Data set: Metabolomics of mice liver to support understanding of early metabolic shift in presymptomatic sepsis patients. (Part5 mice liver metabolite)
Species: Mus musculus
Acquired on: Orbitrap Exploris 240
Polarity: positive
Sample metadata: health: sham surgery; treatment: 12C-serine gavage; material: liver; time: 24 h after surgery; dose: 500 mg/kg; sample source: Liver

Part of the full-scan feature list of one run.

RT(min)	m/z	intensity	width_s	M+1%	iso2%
1.83	73.084	6.4e5	3	-	-
1.83	218.011	5.7e5	3	-	-
1.83	363.151	4.3e5	3	11	-
1.84	389.104	7.8e5	3	15	-
1.84	204.098	2.0e5	3	-	-
1.85	323.211	3.3e5	2	-	-
1.85	274.661	2.3e5	2	-	-
1.86	418.157	5.4e5	5	17	-
1.86	132.958	2.6e5	19	-	-
1.87	144.048	1.5e6	3	-	-
1.87	287.117	5.3e5	3	12	-
1.87	260.172	2.7e5	5	-	-
1.87	347.204	2.3e5	3	-	-
1.88	222.112	1.1e6	5	12	-
1.88	289.187	3.2e5	3	-	-
1.88	245.113	2.9e5	3	10	-
1.88	73.969	2.9e5	7	-	-
1.88	255.145	2.4e5	3	-	-
1.88	80.051	1.9e5	3	-	-
1.90	256.275	4.9e5	3	-	-
1.90	245.161	3.7e5	3	-	-
1.90	69.045	3.4e5	3	-	-
1.90	207.098	3.0e5	3	-	-
1.90	180.069	3.0e5	3	-	-
1.90	167.091	2.8e5	16	10	-
1.90	244.112	2.7e5	3	-	-
1.90	140.143	2.5e5	3	-	-
1.91	246.156	1.9e6	3	8	-
1.91	134.081	6.5e5	3	-	-
1.91	241.130	4.3e5	2	-	-
1.91	114.091	2.4e5	7	-	-
1.93	84.044	1.3e6	3	4	-
1.94	130.086	4.9e5	3	-	-
1.94	289.187	3.1e5	3	-	-
1.95	173.092	8.1e5	3	8	-
1.95	246.181	5.9e5	3	-	-
1.95	317.218	2.3e5	3	15	-
1.96	195.086	1.4e6	3	7	-
1.96	127.039	1.2e6	3	5	-
1.96	295.011	9.1e5	3	10	11
1.96	97.028	7.8e5	3	-	-
1.96	233.042	6.6e5	4	7	10
1.96	276.155	4.3e5	3	12	-
1.96	333.213	4.1e5	3	15	-
1.96	489.090	3.5e5	3	-	-
1.96	443.085	2.7e5	3	-	-
1.96	69.034	2.6e5	3	-	-
1.96	109.028	2.2e5	3	-	-
1.96	238.109	2.1e5	3	-	-
1.96	91.039	1.9e5	3	-	-
1.97	73.969	2.9e5	3	-	-
1.97	203.103	2.1e5	13	-	-
2.00	272.172	2.6e5	3	12	-
2.01	205.101	3.5e5	3	-	-
2.01	132.958	2.7e5	37	-	-
2.02	118.086	9.3e5	18	-	-
2.02	69.045	3.7e5	9	-	-
2.05	418.157	4.9e5	14	19	3
2.05	264.873	2.1e5	6	-	-
2.06	189.087	1.6e6	4	8	-
2.07	144.065	1.9e6	4	7	-
2.07	172.060	9.5e5	4	7	-
2.07	130.050	7.0e5	4	5	-
2.07	211.069	4.6e5	4	7	-
2.07	102.055	2.8e5	4	-	-
2.08	303.203	2.7e5	4	11	-
2.08	189.073	2.3e5	17	7	-
2.09	190.964	1.0e6	4	3	5
2.09	210.089	3.8e5	4	-	-
2.09	144.958	2.7e5	4	-	-
2.09	162.969	2.6e5	4	-	-
2.11	233.113	2.0e6	4	10	1
2.13	264.101	4.8e5	4	8	5
2.15	101.060	4.3e5	5	5	-
2.15	176.984	2.4e5	4	-	-
2.16	230.113	5.3e5	4	10	-
2.18	189.123	2.2e5	4	-	-
2.20	346.209	2.3e5	4	18	-
2.20	201.123	1.9e5	5	11	-
2.23	246.156	8.0e5	4	9	-
2.24	457.169	1.9e5	5	22	-
2.29	158.118	9.1e5	5	8	-
2.32	73.969	2.3e5	11	-	-
2.33	80.049	6.5e5	9	-	-
2.33	249.983	2.8e5	4	-	-
2.33	102.055	2.1e5	4	-	-
2.34	104.053	1.8e6	3	4	4
2.35	333.188	5.6e5	5	12	-
2.39	114.091	2.3e5	7	-	-
2.40	237.090	4.1e5	4	7	4
2.41	274.187	1.0e6	4	12	-
2.41	118.086	8.8e5	7	-	-
2.41	69.045	4.2e5	24	-	-
2.43	117.959	1.6e6	68	-	-
2.43	73.969	2.9e5	7	-	-
2.44	260.160	6.6e5	4	12	-
2.44	85.028	2.5e5	2	-	-
2.44	114.091	2.4e5	5	12	-
2.46	145.049	5.0e5	5	7	-
2.46	141.066	4.3e5	5	9	-
